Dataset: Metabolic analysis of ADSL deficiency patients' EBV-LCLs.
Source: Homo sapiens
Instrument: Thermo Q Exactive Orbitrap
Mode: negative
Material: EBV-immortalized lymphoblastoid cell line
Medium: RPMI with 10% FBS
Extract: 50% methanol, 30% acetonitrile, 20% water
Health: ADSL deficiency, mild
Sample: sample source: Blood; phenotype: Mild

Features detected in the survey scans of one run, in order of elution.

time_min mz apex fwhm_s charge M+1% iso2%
11.78 76.970 3.9e5 5 - - -
11.78 202.072 1.4e5 23 - - -
11.78 94.993 1.1e5 6 - - -
11.78 235.082 4.5e4 15 - - -
11.80 613.141 3.2e5 10 - - -
11.80 94.977 7.5e4 16 - - -
11.80 322.045 5.4e4 11 - - -
11.80 186.077 4.7e4 57 - - -
11.83 126.056 6.8e4 27 - - -
11.83 112.052 6.0e4 18 - - -
11.83 230.986 5.2e4 28 - - -
11.83 172.992 4.4e4 14 - - -
11.83 187.025 4.4e4 16 - - -
11.85 134.047 5.1e5 24 - - -
11.85 184.968 3.0e5 54 - - -
11.85 233.924 1.1e5 16 - - -
11.85 132.868 7.6e4 18 - - -
11.85 273.883 6.8e4 14 - - -
11.85 269.213 6.0e4 78 - - -
11.85 332.004 5.0e4 42 - - -
11.85 292.892 4.4e4 10 - - -
11.87 235.954 2.7e5 17 - - -
11.87 122.968 1.5e5 58 - - -
11.87 140.035 1.0e5 53 - - -
11.87 310.903 8.9e4 16 - - -
11.87 180.813 8.6e4 14 - - -
11.87 204.913 4.5e4 13 - - -
11.87 167.035 4.4e4 82 - - -
11.89 76.970 3.7e5 19 - - -
11.89 80.917 3.5e5 22 - - -
11.89 121.041 3.4e5 44 - - -
11.89 254.882 1.7e5 17 - - -
11.89 219.167 1.0e5 15 - - -
11.89 85.013 4.7e4 24 - - -
11.89 114.934 4.6e4 25 - - -
11.91 87.009 3.8e5 10 - - -
11.91 125.900 1.7e5 10 - - -
11.91 140.919 1.6e5 18 - - -
11.91 176.817 1.3e5 17 - - -
11.91 155.947 7.2e4 19 - - -
